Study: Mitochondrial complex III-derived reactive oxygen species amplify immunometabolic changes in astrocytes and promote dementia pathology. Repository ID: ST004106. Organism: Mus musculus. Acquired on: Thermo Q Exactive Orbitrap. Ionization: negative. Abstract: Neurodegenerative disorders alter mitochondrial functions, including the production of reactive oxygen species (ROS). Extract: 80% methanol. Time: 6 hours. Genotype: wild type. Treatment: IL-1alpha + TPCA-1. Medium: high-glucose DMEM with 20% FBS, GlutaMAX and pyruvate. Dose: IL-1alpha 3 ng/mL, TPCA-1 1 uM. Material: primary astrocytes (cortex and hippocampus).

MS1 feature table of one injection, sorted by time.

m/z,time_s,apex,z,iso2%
196.072,640,1.4e5,-,-
272.906,640,1.2e5,-,-
275.935,640,1.2e5,-,-
210.898,640,8.9e4,-,-
434.892,640,7.7e4,-,-
128.040,640,7.2e4,-,-
260.917,640,6.6e4,-,-
130.894,640,6.2e4,-,-
212.895,640,6.1e4,-,-
128.897,640,5.5e4,-,-
117.056,640,4.9e4,-,-
197.940,640,4.5e4,-,-
139.999,640,4.3e4,-,-
157.908,641,1.4e5,-,-
144.870,641,8.6e4,-,-
155.911,645,1.9e5,-,-
157.050,645,5.0e4,-,-
210.939,645,4.4e4,-,-
234.931,646,3.9e5,-,-
150.034,646,1.2e5,-,-
233.934,646,1.1e5,-,-
154.915,646,7.9e4,-,-
406.902,646,7.2e4,-,-
216.965,646,5.5e4,-,-
174.964,647,3.5e5,-,-
300.085,647,2.4e5,-,-
166.029,647,2.0e5,-,-
195.041,647,1.3e5,-,-
758.021,647,1.2e5,-,-
155.059,647,1.2e5,-,-
756.024,647,1.1e5,-,-
235.931,647,8.0e4,-,-
158.939,647,6.7e4,-,-
143.046,648,3.8e5,-,-
192.889,648,3.7e5,-,-
166.835,648,3.4e5,-,-
311.912,648,3.0e5,-,-
78.959,648,2.6e5,-,-
95.976,648,2.6e5,-,-
246.057,648,2.3e5,-,-
298.028,648,1.9e5,-,-
108.902,648,1.8e5,-,-
140.913,648,1.5e5,-,-
159.845,648,1.5e5,-,-
156.912,648,1.4e5,-,-
320.092,648,1.2e5,-,-
356.915,648,1.2e5,-,-
110.899,648,1.0e5,-,-
142.910,648,9.7e4,-,-
176.944,648,9.1e4,-,-
169.098,648,9.0e4,-,-
633.975,648,9.0e4,-,-
139.017,648,8.6e4,-,-
722.057,648,8.4e4,-,-
234.914,648,8.0e4,-,-
165.837,648,7.1e4,-,-
662.101,650,3.3e5,1,-
152.023,650,2.0e5,-,-
311.965,650,1.8e5,-,-
336.898,650,1.7e5,-,-
168.832,650,1.6e5,-,-
206.049,650,1.2e5,-,-
127.003,650,9.7e4,-,-
252.924,650,9.2e4,-,-
302.082,650,9.0e4,-,-
186.052,651,3.5e5,-,-
318.022,651,2.2e5,-,-
307.129,651,1.9e5,-,-
167.947,651,1.8e5,-,-
110.001,651,1.7e5,-,-
361.045,651,1.4e5,-,-
271.995,651,1.4e5,-,-
169.944,651,1.3e5,-,-
410.092,651,1.2e5,-,-
347.103,651,9.9e4,-,-
333.111,651,9.8e4,-,-
95.025,651,9.4e4,-,-
315.904,651,9.3e4,-,-
306.041,651,8.1e4,-,-
173.968,651,7.9e4,-,-
211.001,651,6.3e4,-,-
176.981,652,3.8e5,-,-
387.040,652,3.1e5,-,-
389.038,652,2.9e5,-,-
231.027,652,2.1e5,-,-
720.060,652,2.0e5,1,-
162.839,652,1.7e5,-,-
176.961,652,1.7e5,-,-
162.060,652,1.7e5,-,-
440.155,652,1.7e5,-,-
339.063,652,1.5e5,-,-
143.082,652,1.5e5,-,-
215.044,652,1.4e5,-,-
251.071,652,1.3e5,-,-
213.017,652,1.3e5,-,-
76.780,652,1.2e5,-,-
197.808,652,1.2e5,-,-
269.014,652,1.2e5,-,-
487.050,652,1.2e5,-,-
147.041,652,1.1e5,-,-
